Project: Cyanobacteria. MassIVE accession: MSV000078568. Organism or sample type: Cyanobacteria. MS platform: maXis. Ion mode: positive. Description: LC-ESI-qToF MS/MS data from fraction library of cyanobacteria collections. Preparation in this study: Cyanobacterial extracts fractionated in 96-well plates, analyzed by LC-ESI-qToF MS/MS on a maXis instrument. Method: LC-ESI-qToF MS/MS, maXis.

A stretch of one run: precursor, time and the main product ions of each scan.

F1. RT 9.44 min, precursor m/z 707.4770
184.1003 = 449; 205.1257 = 449; 226.9528 = 561; 236.9888 = 418; 246.1146 = 449; 261.1498 = 408;
301.1453 = 408; 345.2413 = 408; 354.1867 = 500; 362.9356 = 1000; 388.8725 = 500; 420.3261 = 418;
502.8599 = 398; 507.8564 = 469; 615.3512 = 459; 639.5742 = 418; 642.1382 = 408; 664.9420 = 571;
665.9891 = 673; 702.8895 = 459; 704.3252 = 449; 704.9168 = 704

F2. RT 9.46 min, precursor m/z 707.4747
173.1474 = 778; 226.9533 = 651; 243.9437 = 667; 271.1610 = 715; 280.8966 = 1000; 306.8978 = 715;
336.2645 = 651; 372.1636 = 635; 430.9109 = 730; 495.4005 = 794; 498.8981 = 841; 537.4177 = 635;
539.8145 = 794; 550.3274 = 778; 566.8860 = 667; 622.8324 = 698; 631.6182 = 969; 660.7977 = 762;
672.4238 = 857; 689.5017 = 810; 704.3994 = 715; 705.5363 = 778

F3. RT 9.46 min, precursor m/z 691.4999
156.1034 = 685; 219.1748 = 778; 226.9518 = 630; 263.1248 = 815; 265.9874 = 944; 267.2075 = 722;
280.9000 = 667; 301.8502 = 740; 311.2978 = 630; 355.1461 = 685; 373.9777 = 852; 397.3073 = 722;
447.9098 = 740; 478.9095 = 667; 484.9464 = 796; 493.3078 = 740; 517.1135 = 815; 543.0695 = 1000;
655.4174 = 907; 687.9612 = 667; 689.3864 = 926

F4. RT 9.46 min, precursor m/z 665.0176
158.9631 = 400; 183.2105 = 320; 205.0802 = 320; 226.9508 = 808; 232.9960 = 400; 248.2107 = 392;
288.9305 = 384; 350.2173 = 432; 362.9225 = 560; 373.2738 = 384; 385.2320 = 328; 430.9546 = 352;
495.2411 = 320; 530.8553 = 448; 617.9109 = 320; 653.9622 = 416; 661.9531 = 1000; 661.9951 = 944;
662.4650 = 576; 662.9067 = 336; 663.4695 = 352; 665.0089 = 368

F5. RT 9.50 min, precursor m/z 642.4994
144.0770 = 159; 158.9728 = 156; 177.1207 = 178; 221.1448 = 170; 226.9485 = 156; 227.1254 = 156;
232.9804 = 163; 264.9350 = 167; 281.1630 = 159; 306.8987 = 181; 341.1748 = 159; 408.2082 = 170;
439.1799 = 192; 507.1274 = 159; 507.8736 = 174; 631.4257 = 196; 631.9329 = 178; 639.4097 = 1000;
639.9539 = 435; 640.4067 = 435; 640.4422 = 518; 640.9474 = 370

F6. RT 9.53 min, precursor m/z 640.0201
94.0464 = 577; 151.0774 = 606; 226.9501 = 606; 233.1109 = 577; 237.9266 = 676; 261.1300 = 620;
269.0967 = 563; 283.2655 = 718; 288.9234 = 634; 306.8901 = 577; 320.1751 = 733; 335.9281 = 775;
451.3052 = 648; 469.3677 = 718; 498.8998 = 733; 570.8571 = 620; 575.0818 = 577; 575.2823 = 620;
596.1285 = 634; 606.3992 = 718; 637.3774 = 1000; 638.2932 = 648

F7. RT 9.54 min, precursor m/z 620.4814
129.9803 = 271; 166.0881 = 313; 210.1170 = 368; 226.9500 = 583; 282.9875 = 313; 322.2087 = 320;
331.1385 = 299; 451.3094 = 285; 486.8972 = 278; 526.4299 = 333; 550.3438 = 528; 562.8223 = 320;
566.9605 = 320; 586.3743 = 375; 609.9127 = 292; 617.4227 = 299; 617.9459 = 535; 618.1024 = 396;
618.3448 = 278; 618.4193 = 570; 618.4636 = 438; 618.9306 = 1000

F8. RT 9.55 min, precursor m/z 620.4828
61.0430 = 647; 144.0775 = 480; 158.9653 = 735; 173.0755 = 421; 175.9495 = 412; 224.8819 = 392;
226.9485 = 382; 232.1277 = 539; 251.1627 = 451; 290.9256 = 461; 299.1213 = 412; 341.7227 = 490;
353.2431 = 471; 358.2648 = 500; 361.0686 = 461; 421.2521 = 529; 549.3399 = 706; 577.7910 = 441;
584.8864 = 421; 617.9299 = 666; 618.4331 = 1000; 620.4846 = 529

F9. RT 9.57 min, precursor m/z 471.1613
108.9165 = 147; 116.0534 = 166; 118.0445 = 134; 129.9909 = 156; 132.9832 = 134; 172.1157 = 1000;
175.1141 = 137; 189.0141 = 143; 200.9521 = 140; 265.9598 = 169; 266.9797 = 137; 268.0288 = 156;
271.1183 = 143; 286.0356 = 254; 288.0251 = 134; 397.1580 = 186; 398.1564 = 212; 411.2699 = 163;
440.2821 = 143; 468.5413 = 208; 469.2966 = 645; 469.3876 = 156

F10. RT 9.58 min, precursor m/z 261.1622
128.0639 = 690; 128.9639 = 845; 157.0495 = 759; 187.1284 = 603; 219.8882 = 638; 226.1552 = 1000;
230.8746 = 690; 258.2766 = 776; 259.0849 = 741; 259.1439 = 603; 261.1659 = 655

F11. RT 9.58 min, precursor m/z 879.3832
116.0513 = 73; 172.1162 = 278; 173.1181 = 45; 226.9516 = 43; 243.9871 = 31; 265.9598 = 27;
268.0202 = 62; 270.9764 = 53; 286.0335 = 64; 360.2604 = 31; 362.9306 = 44; 442.8788 = 31;
470.3045 = 29; 471.1057 = 1000; 471.5049 = 30; 472.1087 = 224; 473.1036 = 750; 474.1083 = 142;
475.0991 = 97; 605.8860 = 29; 801.7821 = 28; 821.4755 = 29

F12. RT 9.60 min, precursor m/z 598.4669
125.0953 = 319; 129.9828 = 287; 144.0752 = 331; 189.0195 = 381; 227.9571 = 456; 269.9695 = 281;
276.1559 = 306; 336.2570 = 331; 390.9667 = 313; 394.8795 = 325; 430.9086 = 300; 463.2840 = 287;
481.2898 = 275; 556.4168 = 294; 556.8629 = 275; 581.3989 = 319; 595.3819 = 875; 595.9271 = 306;
596.3794 = 1000; 596.4248 = 631; 596.8585 = 275; 596.9126 = 325

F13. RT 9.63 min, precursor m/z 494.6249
90.9748 = 912; 158.9732 = 754; 220.9457 = 1000; 226.9558 = 842; 243.1237 = 614; 283.1755 = 684;
288.9303 = 895; 326.0639 = 684; 349.1751 = 807; 357.9300 = 877; 360.9480 = 684; 419.7836 = 614;
451.7880 = 789; 452.2957 = 982; 455.3123 = 930; 456.3248 = 702; 491.2413 = 649; 491.2962 = 456;
492.5480 = 982

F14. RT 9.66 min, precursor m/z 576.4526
188.1014 = 338; 226.9537 = 639; 240.9104 = 421; 254.1391 = 286; 297.1528 = 331; 305.1501 = 293;
364.2102 = 361; 407.2006 = 368; 421.2443 = 459; 444.8740 = 316; 463.2453 = 384; 475.2929 = 496;
501.1698 = 436; 503.0782 = 308; 507.2867 = 316; 564.3962 = 376; 573.4413 = 376; 573.9036 = 534;
574.3273 = 429; 574.4080 = 1000; 574.4959 = 301; 574.9037 = 414

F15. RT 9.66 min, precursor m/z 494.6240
156.9971 = 581; 184.8921 = 662; 226.9534 = 662; 240.2622 = 540; 242.2805 = 487; 243.1206 = 676;
267.9852 = 513; 283.1620 = 594; 288.9232 = 581; 311.2984 = 487; 357.1323 = 1000; 359.8977 = 473;
363.1287 = 649; 407.2202 = 540; 411.2051 = 581; 425.8965 = 500; 455.3221 = 689; 477.4123 = 473;
491.2891 = 757; 492.3090 = 473; 492.5492 = 797; 492.7948 = 554

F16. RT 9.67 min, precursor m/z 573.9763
144.0752 = 479; 158.9642 = 542; 247.2020 = 406; 250.1044 = 406; 254.1391 = 532; 298.8669 = 479;
333.1879 = 532; 335.2469 = 427; 336.7752 = 594; 341.3331 = 427; 371.1659 = 448; 447.9220 = 469;
499.3851 = 417; 505.3435 = 438; 505.9565 = 532; 531.9740 = 417; 538.2709 = 417; 557.4216 = 479;
558.5637 = 469; 565.3895 = 427; 565.8964 = 1000; 571.3145 = 615

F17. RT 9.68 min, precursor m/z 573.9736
133.0886 = 544; 144.0822 = 505; 226.9605 = 379; 288.9265 = 942; 306.8902 = 408; 341.3438 = 466;
349.2750 = 418; 354.1449 = 388; 358.2722 = 427; 378.2256 = 505; 385.3562 = 388; 391.1235 = 388;
402.2957 = 408; 424.3165 = 505; 441.2338 = 408; 444.2568 = 388; 460.2645 = 388; 485.3487 = 388;
514.2160 = 427; 532.8182 = 379; 565.3939 = 1000; 572.3463 = 544

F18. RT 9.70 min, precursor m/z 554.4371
129.9918 = 197; 221.1388 = 185; 240.2805 = 189; 254.1533 = 233; 261.9862 = 233; 271.0786 = 185;
331.1785 = 169; 385.3798 = 169; 413.2855 = 189; 417.7635 = 201; 492.3175 = 217; 511.9716 = 229;
518.3387 = 189; 543.3772 = 393; 543.8694 = 345; 551.3595 = 1000; 551.8971 = 209; 551.9427 = 217;
551.9802 = 177; 552.3027 = 217; 552.3602 = 405; 552.4023 = 526

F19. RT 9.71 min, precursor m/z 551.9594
133.0835 = 417; 173.1576 = 424; 183.0681 = 667; 184.0677 = 341; 188.1036 = 371; 221.1478 = 440;
227.1375 = 424; 254.1548 = 417; 276.1494 = 349; 351.2489 = 364; 380.2834 = 349; 415.2943 = 356;
477.7903 = 538; 484.8054 = 356; 505.2090 = 379; 509.9745 = 371; 540.8912 = 470; 543.3792 = 940;
543.8851 = 629; 544.3741 = 394; 549.3402 = 1000; 550.3456 = 409

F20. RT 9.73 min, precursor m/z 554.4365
144.0799 = 238; 159.1008 = 264; 166.0933 = 229; 226.8047 = 203; 227.0955 = 229; 239.0563 = 225;
243.1484 = 225; 281.9444 = 217; 352.8918 = 307; 358.2686 = 199; 489.8991 = 208; 515.1597 = 234;
543.3782 = 468; 543.8804 = 290; 544.3487 = 199; 551.3494 = 515; 551.8176 = 407; 551.8915 = 325;
552.3026 = 217; 552.3561 = 1000; 552.4002 = 783; 552.6408 = 221

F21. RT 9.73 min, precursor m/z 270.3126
125.0952 = 739; 190.0055 = 608; 204.9574 = 536; 215.1455 = 681; 252.2708 = 551; 255.2218 = 507;
268.2685 = 1000

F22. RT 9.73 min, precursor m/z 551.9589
109.0722 = 393; 158.9628 = 570; 165.0717 = 341; 177.1075 = 341; 184.8893 = 422; 188.1067 = 474;
210.1143 = 637; 216.9237 = 341; 226.9534 = 437; 276.1692 = 385; 288.9301 = 348; 359.7767 = 378;
405.8278 = 400; 417.2309 = 355; 424.2265 = 348; 437.2191 = 355; 519.2778 = 400; 540.8970 = 355;
543.8900 = 400; 544.4142 = 459; 549.2370 = 481; 549.3420 = 1000

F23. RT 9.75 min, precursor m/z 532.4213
158.9595 = 352; 166.0983 = 408; 173.0868 = 336; 188.1038 = 488; 200.9573 = 336; 232.9256 = 328;
291.1155 = 368; 327.8083 = 360; 380.3025 = 464; 395.2274 = 360; 396.1490 = 344; 420.8639 = 328;
462.1446 = 376; 482.3808 = 360; 521.7469 = 448; 521.8625 = 456; 521.8956 = 392; 522.3822 = 368;
529.3101 = 336; 529.8045 = 376; 530.3085 = 392; 530.3871 = 1000

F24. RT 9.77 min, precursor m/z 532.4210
97.1024 = 410; 158.9633 = 821; 166.0854 = 373; 226.9555 = 403; 254.1422 = 410; 282.3221 = 343;
336.2562 = 328; 351.2038 = 388; 389.2955 = 351; 395.2276 = 366; 400.8839 = 328; 451.7744 = 366;
453.8365 = 336; 500.3096 = 343; 521.5287 = 358; 522.3688 = 381; 529.3143 = 410; 529.4013 = 597;
529.8231 = 328; 529.8834 = 821; 530.3337 = 507; 530.3841 = 1000

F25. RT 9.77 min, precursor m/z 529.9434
133.0918 = 610; 144.0725 = 480; 158.9660 = 470; 177.1185 = 460; 210.1169 = 630; 232.1326 = 640;
270.9768 = 420; 308.8976 = 520; 320.1794 = 450; 347.9076 = 450; 373.2190 = 460; 385.3794 = 430;
395.2583 = 540; 395.9469 = 470; 421.2721 = 440; 428.3632 = 450; 521.3663 = 980; 527.2792 = 490;
527.3863 = 920; 527.4280 = 1000; 528.3398 = 430; 528.3940 = 730

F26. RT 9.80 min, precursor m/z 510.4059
133.0818 = 104; 165.1689 = 110; 177.1049 = 86; 260.8860 = 98; 314.2367 = 108; 332.9082 = 88;
373.2115 = 106; 379.1979 = 90; 382.2224 = 129; 391.1868 = 86; 447.1137 = 102; 454.7914 = 92;
462.2692 = 92; 467.8003 = 86; 473.1034 = 118; 499.3519 = 157; 507.3227 = 241; 507.7966 = 141;
507.8739 = 176; 508.3341 = 349; 508.5839 = 1000; 508.8385 = 114

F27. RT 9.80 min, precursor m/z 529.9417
124.0802 = 308; 133.0849 = 552; 134.0915 = 336; 147.0496 = 322; 166.0934 = 455; 177.1091 = 364;
183.0742 = 378; 184.1299 = 308; 188.1095 = 399; 211.0673 = 385; 226.9502 = 510; 232.1272 = 343;
277.1537 = 434; 313.0456 = 301; 380.3069 = 469; 519.4186 = 448; 521.3653 = 650; 522.8845 = 371;
527.2879 = 434; 527.3445 = 392; 527.3992 = 1000; 528.3497 = 371

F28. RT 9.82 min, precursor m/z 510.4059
166.0908 = 105; 232.1265 = 109; 254.1385 = 105; 291.2381 = 120; 336.7715 = 124; 347.1552 = 101;
358.7715 = 198; 373.2097 = 126; 424.8089 = 103; 455.3348 = 118; 471.1006 = 139; 480.3903 = 112;
499.3392 = 213; 499.8451 = 166; 500.3551 = 116; 500.4216 = 109; 507.3306 = 333; 507.8103 = 137;
507.8710 = 173; 508.3339 = 326; 508.5808 = 1000; 508.8744 = 158

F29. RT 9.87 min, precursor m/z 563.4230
135.0724 = 371; 145.0943 = 298; 151.0760 = 504; 152.0823 = 305; 179.0748 = 318; 197.0826 = 887;
226.9499 = 1000; 278.1515 = 344; 279.0946 = 305; 335.0243 = 298; 362.9240 = 656; 391.2105 = 477;
391.2692 = 344; 400.8841 = 298; 430.9110 = 603; 439.2507 = 384; 452.2274 = 325; 503.3350 = 318;
505.4683 = 305; 515.3221 = 298; 560.3900 = 411; 561.4083 = 755

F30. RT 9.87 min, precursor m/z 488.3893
176.2215 = 328; 177.1154 = 489; 210.1174 = 412; 216.1009 = 321; 218.9181 = 321; 280.2095 = 305;
287.1502 = 481; 288.9333 = 435; 337.8858 = 397; 353.0336 = 336; 355.8583 = 313; 363.1928 = 336;
431.8547 = 328; 435.2272 = 328; 455.3217 = 389; 477.3367 = 504; 477.8640 = 435; 478.3427 = 351;
485.2942 = 1000; 485.7936 = 641; 486.2866 = 298; 486.8491 = 412

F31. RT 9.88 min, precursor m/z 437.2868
136.0176 = 818; 147.1147 = 545; 151.1117 = 833; 184.8921 = 757; 280.9894 = 606; 311.2875 = 621;
320.8646 = 863; 326.1641 = 560; 354.2273 = 742; 367.2007 = 606; 394.7919 = 530; 400.3305 = 636;
421.3500 = 576; 434.2191 = 606; 434.2957 = 485; 435.1442 = 651; 435.2272 = 1000; 435.2635 = 939

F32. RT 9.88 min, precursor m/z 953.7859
133.0886 = 398; 213.9504 = 519; 226.9488 = 1000; 281.9342 = 407; 282.9575 = 389; 301.2173 = 426;
305.6922 = 482; 317.1533 = 389; 345.0670 = 445; 362.8478 = 389; 362.9291 = 380; 411.9111 = 389;
419.2491 = 407; 430.9097 = 398; 437.1846 = 380; 465.2213 = 454; 481.2760 = 435; 482.2237 = 417;
505.2289 = 389; 541.9514 = 509; 590.8594 = 482; 660.8168 = 417

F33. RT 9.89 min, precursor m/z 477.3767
97.1259 = 311; 153.0548 = 1000; 177.1161 = 324; 214.0578 = 284; 228.1277 = 311; 243.1540 = 365;
256.2108 = 338; 306.1720 = 304; 339.2143 = 284; 342.1010 = 277; 365.2010 = 378; 373.2224 = 365;
410.3127 = 304; 411.0063 = 311; 440.3057 = 351; 442.7893 = 311; 458.6685 = 392; 459.2764 = 372;
474.3204 = 317; 475.0992 = 426; 475.2939 = 304; 475.8036 = 317

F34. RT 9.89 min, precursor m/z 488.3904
133.0884 = 458; 134.0957 = 490; 144.0772 = 575; 198.9509 = 458; 210.1153 = 479; 226.9481 = 436;
232.1243 = 840; 245.0567 = 479; 264.9280 = 458; 337.1322 = 436; 351.7033 = 521; 352.8013 = 468;
359.2779 = 660; 362.1728 = 436; 380.7950 = 532; 403.3254 = 458; 424.7996 = 500; 435.2223 = 628;
477.3337 = 543; 477.8430 = 1000; 485.2907 = 564; 485.7878 = 479

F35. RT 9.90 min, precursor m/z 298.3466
131.0645 = 730; 185.9972 = 1000; 198.9369 = 857; 226.9481 = 619; 239.9316 = 571; 283.1746 = 603

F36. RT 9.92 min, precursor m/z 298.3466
184.8955 = 1000; 191.9601 = 487; 196.2069 = 592; 219.1650 = 539; 242.1991 = 579; 252.8773 = 658;
255.1415 = 658; 283.1826 = 592; 284.2402 = 645

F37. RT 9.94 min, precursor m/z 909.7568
158.9651 = 369; 226.9481 = 1000; 227.9770 = 316; 265.9615 = 342; 300.9615 = 290; 362.9265 = 546;
404.9242 = 388; 430.9138 = 296; 491.8491 = 270; 498.9124 = 283; 499.9580 = 296; 505.9825 = 401;
575.2248 = 257; 634.8670 = 586; 636.9235 = 276; 702.8526 = 500; 770.8315 = 290; 881.7861 = 276;
906.5173 = 283; 906.9216 = 270; 907.7247 = 257; 907.8926 = 257

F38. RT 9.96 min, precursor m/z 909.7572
129.9895 = 420; 226.9498 = 1000; 243.9435 = 491; 270.9936 = 393; 308.8876 = 563; 309.1919 = 393;
370.2042 = 491; 430.2604 = 518; 430.9191 = 509; 433.1835 = 438; 459.8979 = 429; 461.2986 = 375;
465.2432 = 393; 478.1429 = 375; 499.9039 = 411; 634.8785 = 447; 638.7386 = 393; 659.8918 = 375;
731.8806 = 402; 765.5322 = 429; 891.2551 = 393; 905.6914 = 545

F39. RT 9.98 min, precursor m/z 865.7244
158.9654 = 616; 226.9489 = 778; 243.9337 = 444; 255.9786 = 556; 256.9633 = 424; 265.9583 = 737;
321.8746 = 505; 357.1504 = 515; 362.9206 = 697; 365.2090 = 455; 413.2527 = 444; 447.0330 = 434;
456.8383 = 465; 477.3054 = 424; 558.8684 = 485; 563.8753 = 475; 585.2856 = 556; 727.4396 = 465;
728.7819 = 1000; 772.8928 = 444; 797.7623 = 444; 863.5211 = 788

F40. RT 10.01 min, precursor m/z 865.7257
158.9598 = 456; 198.2357 = 252; 226.9530 = 532; 242.9367 = 257; 265.9567 = 339; 288.9292 = 351;
349.8061 = 240; 397.2301 = 246; 410.4615 = 246; 419.2440 = 263; 456.8631 = 263; 458.9793 = 304;
477.3166 = 1000; 498.9299 = 246; 517.8761 = 240; 566.8882 = 246; 608.8699 = 263; 728.7913 = 263;
861.6627 = 339; 862.5736 = 380; 863.5682 = 357; 865.7331 = 257

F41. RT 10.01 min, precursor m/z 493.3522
133.0653 = 860; 187.0759 = 920; 242.2842 = 860; 243.9395 = 900; 270.3125 = 840; 270.9796 = 820;
288.9320 = 1000; 337.1538 = 720; 353.2069 = 720; 360.2249 = 800; 386.2424 = 820; 409.1464 = 720;
412.2817 = 780; 489.7543 = 780; 489.8027 = 960; 490.2877 = 900; 491.2614 = 820; 491.2965 = 720;
491.3505 = 1000

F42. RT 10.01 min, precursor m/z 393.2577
90.8682 = 358; 91.0978 = 291; 107.0489 = 338; 149.0224 = 507; 153.0563 = 1000; 154.0535 = 358;
167.0360 = 689; 171.0661 = 270; 189.1063 = 297; 258.0165 = 270; 258.9091 = 284; 323.1695 = 243;
329.2683 = 257; 355.2233 = 284; 357.3567 = 297; 376.8328 = 257; 391.1934 = 237; 391.2574 = 243;
391.3144 = 162

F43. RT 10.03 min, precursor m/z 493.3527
188.9887 = 533; 216.9201 = 381; 255.1129 = 522; 263.0687 = 381; 265.9587 = 424; 270.3118 = 500;
288.9190 = 924; 313.8478 = 446; 322.3008 = 522; 331.8188 = 391; 354.1290 = 489; 428.0124 = 500;
431.2253 = 435; 437.2417 = 446; 456.3061 = 413; 463.2736 = 533; 490.8161 = 555; 491.2032 = 424;
491.2384 = 772; 491.2924 = 718; 491.3221 = 1000; 491.4511 = 446

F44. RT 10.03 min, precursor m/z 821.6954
158.9627 = 459; 182.1849 = 449; 194.1193 = 459; 226.9549 = 1000; 258.9123 = 418; 265.9587 = 408;
291.2303 = 378; 325.0681 = 429; 346.8722 = 449; 364.9459 = 388; 367.2150 = 459; 367.2493 = 418;
376.9409 = 398; 402.2508 = 398; 456.2210 = 592; 516.8984 = 408; 549.2004 = 480; 563.3641 = 398;
679.7572 = 418; 817.5334 = 408; 818.4634 = 582; 819.6423 = 470

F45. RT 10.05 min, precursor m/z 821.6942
129.9869 = 336; 175.9571 = 321; 226.9506 = 1000; 227.9564 = 306; 259.9188 = 351; 262.1241 = 328;
292.9207 = 306; 321.2089 = 418; 362.9268 = 537; 430.9245 = 299; 460.9342 = 366; 498.9124 = 336;
547.9425 = 321; 622.8896 = 321; 634.8705 = 306; 687.4367 = 336; 733.5698 = 306; 734.2006 = 313;
748.3947 = 343; 787.0294 = 381; 817.9974 = 313; 818.6462 = 328

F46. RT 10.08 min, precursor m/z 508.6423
134.0935 = 728; 199.0297 = 685; 202.9594 = 643; 204.0948 = 628; 210.9108 = 700; 226.9483 = 1000;
232.1305 = 643; 246.2014 = 700; 306.9492 = 600; 338.1416 = 643; 352.2822 = 757; 372.1587 = 643;
373.2066 = 671; 442.8651 = 628; 471.0977 = 728; 474.3121 = 628; 474.3598 = 600; 476.2946 = 657;
484.2573 = 928; 492.5156 = 657; 506.4615 = 628; 506.8377 = 771

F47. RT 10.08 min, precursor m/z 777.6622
90.9746 = 301; 158.9673 = 376; 167.0330 = 316; 213.0053 = 316; 226.9497 = 1000; 261.9150 = 338;
268.9562 = 301; 283.1414 = 308; 381.2342 = 368; 385.2387 = 331; 390.8714 = 338; 414.2807 = 443;
414.9979 = 481; 416.3042 = 361; 441.2251 = 323; 442.8734 = 308; 444.9655 = 316; 556.8146 = 323;
643.1757 = 323; 643.4280 = 383; 646.8497 = 308; 775.5504 = 308

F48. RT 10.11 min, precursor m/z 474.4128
147.1122 = 284; 172.1169 = 284; 249.0694 = 419; 250.0757 = 297; 265.9657 = 324; 305.1325 = 1000;
312.1165 = 311; 336.9171 = 358; 355.1227 = 284; 413.2690 = 676; 414.2745 = 297; 417.2513 = 622;
417.8120 = 372; 418.2604 = 527; 419.2611 = 297; 429.7770 = 318; 441.7520 = 399; 444.3027 = 358;
471.0949 = 324; 472.0745 = 304; 472.3001 = 331; 472.4989 = 439

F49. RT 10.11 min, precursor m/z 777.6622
128.9524 = 139; 158.9727 = 195; 216.2675 = 199; 226.9479 = 185; 252.8712 = 142; 265.1389 = 182;
300.9651 = 146; 302.8531 = 182; 337.1143 = 136; 350.9429 = 136; 358.8824 = 136; 371.1614 = 142;
385.2318 = 248; 391.2853 = 321; 393.3004 = 239; 401.9723 = 166; 413.2636 = 1000; 414.2663 = 202;
431.9165 = 192; 472.9222 = 136; 714.4941 = 149; 775.8278 = 159

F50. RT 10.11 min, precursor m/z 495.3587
122.0976 = 237; 218.9121 = 215; 226.9515 = 1000; 243.1171 = 231; 270.9736 = 210; 299.3551 = 220;
335.2536 = 226; 362.9251 = 210; 381.1217 = 210; 397.1556 = 210; 413.2694 = 258; 414.2766 = 371;
429.2327 = 220; 449.3501 = 328; 460.1960 = 220; 463.7844 = 220; 464.5174 = 215; 465.7620 = 226;
470.1741 = 220; 476.9551 = 258; 492.5625 = 247; 493.5592 = 220

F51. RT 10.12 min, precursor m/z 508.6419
122.0944 = 713; 123.0979 = 534; 155.0717 = 534; 165.1610 = 521; 166.0880 = 562; 179.0697 = 973;
183.0754 = 699; 226.9574 = 589; 233.9806 = 589; 241.2684 = 617; 243.1140 = 671; 256.2979 = 575;
261.1332 = 548; 265.9513 = 589; 290.2334 = 603; 296.3365 = 589; 306.8980 = 1000; 375.6641 = 644;
438.2502 = 644; 494.4828 = 562; 506.4214 = 507; 506.5751 = 507

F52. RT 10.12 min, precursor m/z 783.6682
158.9601 = 50; 174.0147 = 41; 183.0619 = 37; 226.9538 = 67; 242.9217 = 38; 280.1560 = 34;
301.1440 = 63; 391.2881 = 56; 393.2986 = 1000; 394.3022 = 348; 394.3648 = 38; 395.3035 = 83;
413.2641 = 607; 414.2714 = 231; 415.2881 = 52; 447.9142 = 37; 480.0673 = 34; 505.3338 = 36;
694.9709 = 36; 779.5768 = 86; 779.6624 = 43; 781.5247 = 54

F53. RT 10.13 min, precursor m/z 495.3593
108.0810 = 541; 158.9628 = 414; 171.0013 = 378; 226.9518 = 658; 233.0865 = 424; 254.0340 = 468;
294.9392 = 360; 329.1750 = 369; 353.1118 = 477; 383.0975 = 433; 411.1923 = 405; 414.2682 = 1000;
415.2664 = 955; 421.3088 = 396; 429.2449 = 351; 430.9058 = 477; 434.2684 = 378; 453.7813 = 351;
460.7937 = 424; 492.2928 = 649; 492.5438 = 486; 493.3406 = 486

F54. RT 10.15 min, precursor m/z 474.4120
133.0839 = 710; 153.0515 = 667; 196.9717 = 710; 200.9479 = 594; 213.1709 = 609; 216.9117 = 739;
218.1502 = 609; 226.9603 = 696; 249.0785 = 739; 250.1098 = 754; 269.9558 = 623; 336.9243 = 638;
362.2274 = 1000; 405.1982 = 841; 414.2695 = 798; 417.2495 = 827; 428.8616 = 696; 471.0964 = 870;
471.3311 = 667; 471.4002 = 667; 472.3405 = 986; 472.4859 = 913

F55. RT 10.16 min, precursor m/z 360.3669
158.9633 = 333; 176.1051 = 277; 226.9511 = 1000; 237.1383 = 284; 267.2653 = 248; 341.2002 = 305;
343.2063 = 262

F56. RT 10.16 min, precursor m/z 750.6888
158.9677 = 44; 189.0129 = 30; 226.9507 = 26; 227.9537 = 22; 301.1416 = 106; 302.1500 = 23;
359.2971 = 26; 360.3194 = 39; 361.2158 = 23; 385.2409 = 20; 391.2816 = 28; 413.2663 = 1000;
414.2695 = 323; 415.2744 = 41; 683.4315 = 21; 715.5315 = 24

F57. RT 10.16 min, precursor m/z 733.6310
90.9765 = 123; 171.1393 = 143; 200.9488 = 140; 226.9512 = 380; 280.1656 = 131; 331.1420 = 146;
363.9210 = 131; 365.1443 = 140; 391.2825 = 771; 392.2827 = 1000; 393.2914 = 146; 399.2481 = 126;
400.2068 = 123; 413.2733 = 129; 498.9119 = 131; 515.8956 = 160; 563.2707 = 126; 606.9822 = 140;
664.7352 = 151; 691.4449 = 126; 706.7707 = 151; 731.4108 = 146

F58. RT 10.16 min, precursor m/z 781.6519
46.9627 = 25; 189.0183 = 32; 226.9507 = 49; 279.1560 = 48; 279.8996 = 21; 301.1405 = 114;
302.1430 = 27; 338.7530 = 21; 391.2817 = 986; 392.1313 = 26; 392.2870 = 232; 393.2884 = 59;
413.2657 = 1000; 414.2697 = 366; 415.2730 = 51; 430.9091 = 28; 777.5682 = 32; 778.5787 = 34

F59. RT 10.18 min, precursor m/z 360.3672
103.0499 = 244; 158.9641 = 541; 161.0974 = 209; 226.9506 = 1000; 240.2682 = 331; 253.1913 = 227;
268.2684 = 209; 295.9464 = 203; 319.0022 = 215; 330.2521 = 372; 332.1823 = 233; 341.2997 = 273;
358.1894 = 256; 358.2376 = 389

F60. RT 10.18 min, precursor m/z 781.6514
158.9702 = 33; 161.0898 = 33; 226.9513 = 61; 233.1199 = 38; 279.1554 = 62; 301.1414 = 116;
311.2981 = 36; 391.0764 = 33; 391.2820 = 922; 392.2863 = 228; 393.2902 = 58; 407.0516 = 34;
413.2661 = 1000; 413.7912 = 32; 414.2664 = 284; 442.8823 = 41; 447.2817 = 32; 447.3196 = 47;
498.9110 = 38; 603.2626 = 32; 643.1411 = 34; 777.5681 = 41

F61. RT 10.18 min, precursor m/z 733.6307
129.9804 = 149; 158.9611 = 216; 193.1203 = 137; 219.0978 = 143; 226.9521 = 447; 228.9584 = 140;
270.9771 = 185; 279.1546 = 179; 284.8586 = 155; 341.1711 = 140; 362.9179 = 149; 365.1599 = 189;
369.2397 = 155; 391.2792 = 1000; 392.2839 = 928; 393.2874 = 267; 525.3168 = 152; 538.2658 = 173;
698.4378 = 164; 698.9480 = 182; 730.5724 = 161; 731.3328 = 143

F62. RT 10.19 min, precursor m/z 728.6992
159.9716 = 21; 252.8745 = 30; 279.1564 = 53; 360.3267 = 33; 362.3169 = 20; 391.2824 = 1000;
392.2858 = 319; 393.2885 = 67; 691.9688 = 30; 711.5722 = 21

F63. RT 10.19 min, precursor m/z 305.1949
109.0680 = 426; 163.0734 = 333; 219.0448 = 417; 238.8422 = 435; 239.1652 = 435; 243.9370 = 426;
303.1021 = 685; 303.1425 = 1000; 303.1890 = 324
